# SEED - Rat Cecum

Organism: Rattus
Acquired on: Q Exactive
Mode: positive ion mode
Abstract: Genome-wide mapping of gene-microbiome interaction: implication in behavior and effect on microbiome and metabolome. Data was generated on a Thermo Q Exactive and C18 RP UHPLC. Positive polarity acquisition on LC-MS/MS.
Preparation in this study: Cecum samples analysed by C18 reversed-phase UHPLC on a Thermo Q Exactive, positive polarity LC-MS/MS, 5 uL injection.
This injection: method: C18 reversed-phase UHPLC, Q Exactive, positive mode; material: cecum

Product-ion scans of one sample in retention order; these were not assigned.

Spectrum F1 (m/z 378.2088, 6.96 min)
{[335.1663, 44%]; [337.1818, 100%]; [338.1853, 10%]; [355.1935, 43%]}

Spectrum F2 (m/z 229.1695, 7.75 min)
{[228.2320, 27%]; [229.1111, 8%]; [229.1348, 11%]; [229.1473, 10%]; [229.1695, 100%]; [229.2341, 12%]}

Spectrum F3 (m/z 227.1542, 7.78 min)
{[90.9767, 35%]; [129.9353, 5%]; [227.1540, 100%]}

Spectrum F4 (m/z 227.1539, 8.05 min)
{[79.9277, 5%]; [90.9766, 52%]; [199.8660, 5%]; [207.8975, 6%]; [227.1542, 100%]}

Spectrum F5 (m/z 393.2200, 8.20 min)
{[307.1346, 8%]; [309.1499, 33%]; [311.1652, 25%]; [327.1617, 14%]; [329.1767, 100%]; [329.2156, 5%]; [330.1808, 7%]; [347.1880, 33%]}

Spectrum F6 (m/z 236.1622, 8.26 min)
{[58.0701, 8%]; [58.9896, 8%]; [59.9237, 9%]; [87.9768, 10%]; [176.1434, 19%]; [202.0200, 12%]; [236.1628, 100%]}

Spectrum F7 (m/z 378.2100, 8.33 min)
{[333.1515, 7%]; [335.1649, 41%]; [337.1820, 100%]; [338.1858, 13%]; [353.1763, 6%]; [355.1931, 67%]; [356.1970, 12%]}

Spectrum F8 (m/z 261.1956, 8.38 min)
{[176.1438, 5%]; [261.1959, 100%]}

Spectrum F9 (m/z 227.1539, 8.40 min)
{[90.9767, 52%]; [227.1537, 100%]}

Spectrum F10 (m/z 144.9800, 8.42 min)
{[62.9294, 20%]; [103.9554, 13%]; [121.9661, 100%]; [144.9819, 5%]}

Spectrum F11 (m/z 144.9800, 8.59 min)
{[62.9294, 21%]; [103.9555, 14%]; [121.9661, 100%]}

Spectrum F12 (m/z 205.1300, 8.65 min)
{[72.9373, 9%]; [113.9636, 100%]; [131.9741, 36%]; [154.9901, 8%]; [162.1276, 5%]; [205.1334, 5%]}

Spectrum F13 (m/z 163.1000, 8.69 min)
{[72.9372, 35%]; [90.9478, 13%]; [112.9665, 9%]; [113.9636, 100%]; [122.0707, 7%]; [131.9740, 36%]; [163.0974, 84%]}

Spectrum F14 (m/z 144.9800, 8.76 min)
{[62.9294, 19%]; [103.9555, 13%]; [121.9661, 100%]}

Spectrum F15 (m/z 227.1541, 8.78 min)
{[77.0952, 5%]; [90.9766, 47%]; [105.9473, 5%]; [106.9653, 6%]; [182.9898, 5%]; [183.8022, 6%]; [184.0730, 6%]; [198.0928, 5%]; [227.1533, 100%]}

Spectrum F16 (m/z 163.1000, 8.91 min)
{[72.9373, 31%]; [90.9477, 12%]; [113.9636, 100%]; [122.0713, 7%]; [131.9742, 39%]; [163.0976, 83%]}

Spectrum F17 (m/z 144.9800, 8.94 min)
{[62.9294, 20%]; [103.9555, 14%]; [121.9660, 100%]; [144.9820, 4%]}

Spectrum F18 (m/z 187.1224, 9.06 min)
{[60.9795, 1%]; [63.9274, 1%]; [88.0215, 12%]; [122.9643, 17%]; [145.9801, 5%]; [147.0515, 1%]; [187.1228, 100%]}

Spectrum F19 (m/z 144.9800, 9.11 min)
{[62.9294, 20%]; [103.9554, 13%]; [121.9660, 100%]; [144.9820, 4%]}

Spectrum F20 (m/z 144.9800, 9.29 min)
{[62.9294, 20%]; [103.9555, 12%]; [121.9660, 100%]}

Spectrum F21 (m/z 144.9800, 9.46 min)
{[62.9294, 19%]; [103.9555, 13%]; [121.9660, 100%]}

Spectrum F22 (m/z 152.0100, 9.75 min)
{[50.0556, 7%]; [82.0991, 8%]; [88.0042, 100%]; [97.0094, 56%]; [98.0070, 11%]; [100.0139, 12%]; [115.9639, 31%]; [129.0184, 8%]; [133.0194, 9%]; [133.9743, 11%]}

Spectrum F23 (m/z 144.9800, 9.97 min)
{[62.9293, 18%]; [103.9555, 12%]; [121.9660, 100%]}

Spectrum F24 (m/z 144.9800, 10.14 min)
{[62.9294, 24%]; [103.9556, 16%]; [121.9660, 100%]}

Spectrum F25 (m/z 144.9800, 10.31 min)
{[62.9294, 19%]; [103.9554, 15%]; [121.9660, 100%]; [144.9820, 4%]}

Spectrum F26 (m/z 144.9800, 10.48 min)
{[62.9294, 17%]; [103.9553, 12%]; [121.9660, 100%]; [144.9821, 4%]}

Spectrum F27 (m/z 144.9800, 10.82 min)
{[62.9294, 18%]; [103.9555, 11%]; [121.9660, 100%]}

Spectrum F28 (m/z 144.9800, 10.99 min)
{[62.9293, 19%]; [103.9551, 13%]; [121.9660, 100%]}

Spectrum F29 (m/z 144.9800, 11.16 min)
{[62.9295, 17%]; [103.9554, 13%]; [121.9661, 100%]}

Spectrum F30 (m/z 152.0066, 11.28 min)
{[52.0317, 33%]; [88.0043, 100%]; [97.0095, 70%]}

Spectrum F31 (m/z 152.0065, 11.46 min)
{[78.9988, 11%]; [88.0042, 100%]; [97.0094, 52%]; [115.9638, 17%]}

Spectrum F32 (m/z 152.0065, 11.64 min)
{[88.0042, 100%]; [89.0016, 8%]; [89.0135, 7%]; [90.0659, 10%]; [97.0096, 40%]; [97.8528, 8%]; [100.0138, 18%]; [115.9638, 9%]; [117.9584, 10%]; [118.8923, 9%]}

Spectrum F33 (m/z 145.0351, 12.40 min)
{[84.9597, 14%]; [97.0075, 9%]; [121.9661, 17%]; [122.0191, 100%]}
